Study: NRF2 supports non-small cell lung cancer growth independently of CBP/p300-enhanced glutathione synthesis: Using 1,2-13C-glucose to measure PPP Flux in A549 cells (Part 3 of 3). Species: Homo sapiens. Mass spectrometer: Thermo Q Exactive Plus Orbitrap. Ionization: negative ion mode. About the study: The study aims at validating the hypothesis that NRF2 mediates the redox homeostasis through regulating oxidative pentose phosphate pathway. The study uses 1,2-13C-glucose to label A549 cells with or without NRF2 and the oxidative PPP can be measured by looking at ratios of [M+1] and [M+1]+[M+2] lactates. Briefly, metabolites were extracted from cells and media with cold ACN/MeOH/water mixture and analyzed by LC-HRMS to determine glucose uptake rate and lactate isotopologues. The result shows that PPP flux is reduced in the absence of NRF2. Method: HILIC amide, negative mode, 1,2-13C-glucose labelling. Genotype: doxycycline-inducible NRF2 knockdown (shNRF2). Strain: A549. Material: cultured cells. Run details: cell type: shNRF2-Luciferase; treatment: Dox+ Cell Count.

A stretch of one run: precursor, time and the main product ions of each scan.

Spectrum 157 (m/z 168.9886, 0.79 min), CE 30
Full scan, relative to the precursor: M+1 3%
125.0959	9
150.9881	6
168.9886	999

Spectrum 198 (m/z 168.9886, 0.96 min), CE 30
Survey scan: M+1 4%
57.0333	14
81.0335	7
92.9942	19
97.0647	38
120.9894	6
123.0806	18
125.0962	63
128.9947	10
140.9959	11
149.0014	8
150.9877	6
168.9886	999

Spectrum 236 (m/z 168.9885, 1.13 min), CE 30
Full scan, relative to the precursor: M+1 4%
57.0333	8
69.0081	10
85.0287	6
85.0396	13
96.9586	6
97.0281	7
97.0647	15
108.0446	7
110.0241	7
123.0804	8
125.0232	9
125.0597	24
125.0964	64
127.0507	6
142.1222	6
165.8821	6
168.9887	999

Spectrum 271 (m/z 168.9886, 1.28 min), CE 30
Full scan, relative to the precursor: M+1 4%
57.0332	6
97.0646	18
123.0805	10
125.0598	11
125.0964	36
150.9878	7
168.9886	999

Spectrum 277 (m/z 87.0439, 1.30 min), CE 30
81.4298	999

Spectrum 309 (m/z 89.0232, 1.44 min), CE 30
59.0126	94
72.9223	93
75.7566	120
89.0231	999

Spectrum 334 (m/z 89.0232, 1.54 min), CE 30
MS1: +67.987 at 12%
50.0120	76
59.0126	81
89.0232	999

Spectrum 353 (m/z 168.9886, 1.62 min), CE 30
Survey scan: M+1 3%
87.0076	29
97.0645	7
125.0597	10
125.0963	11
150.9880	50
152.9673	6
168.9886	999

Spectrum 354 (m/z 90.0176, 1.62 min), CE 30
60.9875	13
61.0194	52
90.0176	999

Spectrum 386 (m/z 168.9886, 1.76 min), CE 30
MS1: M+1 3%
87.0076	51
94.9794	6
98.0236	5
98.0349	5
123.0637	7
125.0599	8
125.0963	13
126.0298	9
150.9879	30
151.0588	20
152.9681	5
167.0534	5
168.9886	999

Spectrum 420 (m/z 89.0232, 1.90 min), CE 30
51.9778	82
61.0193	411
89.0227	999

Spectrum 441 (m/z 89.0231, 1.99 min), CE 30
60.9875	83
61.0194	227
71.0126	73
89.0227	999

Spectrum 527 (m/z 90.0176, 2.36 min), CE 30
61.0192	69
90.0176	999

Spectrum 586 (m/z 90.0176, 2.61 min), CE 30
61.0194	75
62.2492	49
64.3688	52
66.2721	46
66.8335	53
88.5076	46
90.0176	999

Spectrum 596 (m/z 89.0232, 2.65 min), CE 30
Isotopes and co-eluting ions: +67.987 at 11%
55.8059	82
89.0232	999

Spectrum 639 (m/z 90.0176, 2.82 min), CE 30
71.9870	90
90.0176	999

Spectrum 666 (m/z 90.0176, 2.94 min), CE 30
69.0468	137
74.0717	126
77.9049	149
90.0176	999

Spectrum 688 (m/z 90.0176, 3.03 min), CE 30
57.5102	132
90.0177	999

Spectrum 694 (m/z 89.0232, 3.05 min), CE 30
89.0232	999

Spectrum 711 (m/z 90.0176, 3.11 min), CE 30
90.0087	334
90.0175	999
90.0269	501
90.0334	256
90.0462	210

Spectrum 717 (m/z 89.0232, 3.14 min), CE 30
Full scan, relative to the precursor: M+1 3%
53.2127	29
71.0128	37
72.2549	29
87.0077	46
89.0232	999

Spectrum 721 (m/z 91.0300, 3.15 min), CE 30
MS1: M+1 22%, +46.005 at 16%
50.0024	73
52.6473	34
91.0297	999

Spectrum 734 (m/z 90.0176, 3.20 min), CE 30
52.4846	230
55.5215	199
57.6288	202
85.0560	173
90.0175	999

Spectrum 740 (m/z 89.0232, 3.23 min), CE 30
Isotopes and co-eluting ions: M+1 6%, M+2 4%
70.4563	34
82.0765	29
85.1091	26
89.0232	999

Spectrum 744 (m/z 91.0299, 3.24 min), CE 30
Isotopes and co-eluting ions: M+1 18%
50.0023	44
55.2122	41
91.0297	999

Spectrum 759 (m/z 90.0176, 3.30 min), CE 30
75.0140	287
90.0176	999

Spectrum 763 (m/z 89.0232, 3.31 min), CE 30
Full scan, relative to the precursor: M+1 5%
67.0659	20
71.0127	40
73.9820	36
77.9050	18
87.0078	32
89.0232	999

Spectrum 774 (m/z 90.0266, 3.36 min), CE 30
58.2909	13
72.0159	34
77.8516	13
79.1273	13
79.1439	13
88.0109	32
90.0266	999

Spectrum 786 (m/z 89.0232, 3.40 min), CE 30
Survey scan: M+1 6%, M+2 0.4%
71.0126	32
87.0076	26
89.0232	999

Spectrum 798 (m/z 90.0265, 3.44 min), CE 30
72.0160	36
73.0194	10
88.0109	22
90.0266	999

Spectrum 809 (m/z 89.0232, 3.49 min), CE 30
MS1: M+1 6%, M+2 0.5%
71.0126	36
87.0073	26
89.0232	999

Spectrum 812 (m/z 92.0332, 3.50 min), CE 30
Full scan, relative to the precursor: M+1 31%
65.0133	14
74.0227	35
90.0176	28
92.0333	999

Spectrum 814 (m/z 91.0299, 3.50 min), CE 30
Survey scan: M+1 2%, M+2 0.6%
73.0193	36
89.0143	27
91.0299	999

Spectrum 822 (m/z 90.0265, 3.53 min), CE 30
72.0160	37
73.0193	6
88.0109	25
90.0266	999

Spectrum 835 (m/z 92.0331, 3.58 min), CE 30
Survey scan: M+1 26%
65.0132	63
74.0226	37
92.0333	999

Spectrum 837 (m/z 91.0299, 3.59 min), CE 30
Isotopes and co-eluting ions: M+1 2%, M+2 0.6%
61.0193	6
73.0194	35
89.0145	23
91.0299	999

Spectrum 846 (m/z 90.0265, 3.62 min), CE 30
51.0278	8
59.0125	11
60.0160	26
72.0162	47
72.0194	8
73.0193	13
88.0109	26
90.0266	999

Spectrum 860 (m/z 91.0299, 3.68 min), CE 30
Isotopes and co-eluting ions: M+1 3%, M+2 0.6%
60.0160	26
61.0194	26
73.0193	40
73.9951	7
89.0143	28
91.0299	999

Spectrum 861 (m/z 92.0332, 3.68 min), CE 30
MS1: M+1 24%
65.0133	62
74.0226	40
92.0332	999

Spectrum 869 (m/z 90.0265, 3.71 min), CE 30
50.9045	16
59.0126	36
60.0160	85
72.0159	69
90.0266	999

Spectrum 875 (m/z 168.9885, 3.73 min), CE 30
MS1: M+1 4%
88.0028	13
97.0649	9
125.0960	14
127.0502	8
168.9886	999

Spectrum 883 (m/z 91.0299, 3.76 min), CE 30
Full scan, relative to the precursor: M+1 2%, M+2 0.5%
50.0024	8
60.0160	10
61.0193	7
73.0195	33
89.0142	16
91.0299	999

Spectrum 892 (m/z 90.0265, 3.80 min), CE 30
72.0159	48
90.0266	999

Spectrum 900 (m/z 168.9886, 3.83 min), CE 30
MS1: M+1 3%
85.0396	9
97.0649	5
98.0238	5
108.0446	9
125.0960	16
127.0495	6
168.9887	999

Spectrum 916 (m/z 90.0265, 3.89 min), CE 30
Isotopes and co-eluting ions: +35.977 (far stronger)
59.0126	48
60.0160	148
60.0189	47
62.9828	43
72.0161	144
72.0334	42
90.0266	999

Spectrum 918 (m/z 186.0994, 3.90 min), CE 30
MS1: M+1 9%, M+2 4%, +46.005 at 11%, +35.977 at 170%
59.0127	79
60.0190	525
61.0252	999
71.0126	33
72.0189	206
73.0252	310
74.0315	119
89.0534	43
91.0358	135
92.0421	126
93.0484	82
97.0647	25
98.0316	22
104.0420	41
105.0484	79
117.0483	77
124.0653	146
125.0962	400
142.1230	30

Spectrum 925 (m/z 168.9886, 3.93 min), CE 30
59.0126	20
71.0126	81
97.0650	19
104.0825	15
116.8940	17
125.0599	28
125.0960	61
127.0502	25
150.9880	23
164.8600	17
168.9886	999

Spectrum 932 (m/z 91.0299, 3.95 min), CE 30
50.0024	18
59.0082	15
60.0161	174
61.0194	128
65.0428	8
73.0194	85
73.9953	11
89.0143	29
91.0298	999

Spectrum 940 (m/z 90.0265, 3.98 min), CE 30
59.0081	99
59.0126	137
60.0161	197
60.0190	136
72.0158	194
72.0194	139
90.0265	999

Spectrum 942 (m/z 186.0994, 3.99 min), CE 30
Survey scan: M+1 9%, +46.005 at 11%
59.0128	74
60.0189	531
61.0252	999
71.0128	31
72.0189	181
73.0252	273
74.0315	109
88.0030	54
88.0392	88
89.0231	48
89.0534	30
90.0298	30
91.0358	132
92.0420	136
93.0482	94
97.0647	46
104.0422	47
105.0482	88
117.0483	66
124.0654	165
125.0961	508
142.1229	30

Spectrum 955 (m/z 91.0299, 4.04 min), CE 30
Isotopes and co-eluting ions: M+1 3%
50.0023	26
71.9982	6
73.0194	37
89.0144	24
91.0297	999

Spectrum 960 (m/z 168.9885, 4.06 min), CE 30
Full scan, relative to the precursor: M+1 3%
59.0127	13
71.0123	7
72.9918	6
85.0395	10
97.0646	8
123.0548	14
125.0603	10
125.0706	6
125.0960	24
150.9886	13
151.0506	21
168.9887	999

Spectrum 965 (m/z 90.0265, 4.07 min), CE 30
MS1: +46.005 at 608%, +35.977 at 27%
63.0589	80
72.0160	113
90.0266	999

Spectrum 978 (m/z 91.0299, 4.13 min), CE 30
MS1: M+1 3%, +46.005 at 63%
50.0024	30
62.0100	6
73.0194	22
89.0143	23
91.0297	999

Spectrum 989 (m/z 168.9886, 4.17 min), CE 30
59.0127	28
74.0970	14
87.0079	25
95.9785	22
98.0237	19
102.9595	16
125.0716	17
125.0960	67
150.9881	18
168.9887	999

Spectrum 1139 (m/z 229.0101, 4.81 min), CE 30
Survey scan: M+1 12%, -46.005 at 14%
59.0128	38
71.0126	109
78.9578	144
96.9684	98
97.0648	32
98.0235	45
112.9982	999
113.0235	131
113.0710	230
114.0186	135
114.0549	181
115.0026	329
121.0285	56
131.0441	47
142.0138	81
147.0294	32
156.9357	107
184.9912	40
185.0202	62
185.0927	146
211.0724	37
229.0096	63

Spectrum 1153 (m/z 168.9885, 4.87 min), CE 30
78.9578	999
168.9902	35

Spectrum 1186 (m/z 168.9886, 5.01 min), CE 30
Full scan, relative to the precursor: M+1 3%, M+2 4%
71.0127	22
78.9578	587
80.9640	26
95.9822	22
96.9590	13
96.9683	72
125.0597	15
125.0963	20
126.0184	13
150.9697	24
168.9888	999

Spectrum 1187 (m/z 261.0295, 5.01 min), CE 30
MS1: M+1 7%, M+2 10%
71.0126	20
78.9578	279
88.0392	24
96.9684	999
102.0547	20
113.0345	62
115.0026	42
127.0501	47
128.0341	87
132.0291	42
138.9792	50
145.0608	69
146.0449	68
168.9897	26
178.9714	22
199.0009	28
243.0643	59
261.0298	81

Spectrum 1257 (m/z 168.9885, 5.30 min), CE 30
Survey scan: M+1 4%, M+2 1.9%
71.0127	9
78.9578	342
79.9620	9
95.9801	18
96.9590	8
96.9685	28
125.0961	21
127.0502	8
150.9698	16
168.9888	999

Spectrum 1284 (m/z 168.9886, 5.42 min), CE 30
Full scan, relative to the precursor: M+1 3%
59.0125	7
61.8929	6
65.9870	5
77.0143	28
78.9578	93
95.9824	6
96.9683	6
125.0608	7
125.0959	23
150.9691	18
168.9887	999

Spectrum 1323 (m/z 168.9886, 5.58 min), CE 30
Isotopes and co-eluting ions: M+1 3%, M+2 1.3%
59.0127	6
78.9579	62
97.0643	9
123.0804	6
125.0963	21
130.0163	6
150.9690	17
168.9888	999

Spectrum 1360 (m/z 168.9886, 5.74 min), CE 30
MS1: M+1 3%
61.0409	5
65.0836	5
78.9579	44
125.0962	21
127.0499	6
139.1506	6
150.9692	19
158.9213	7
168.9887	999
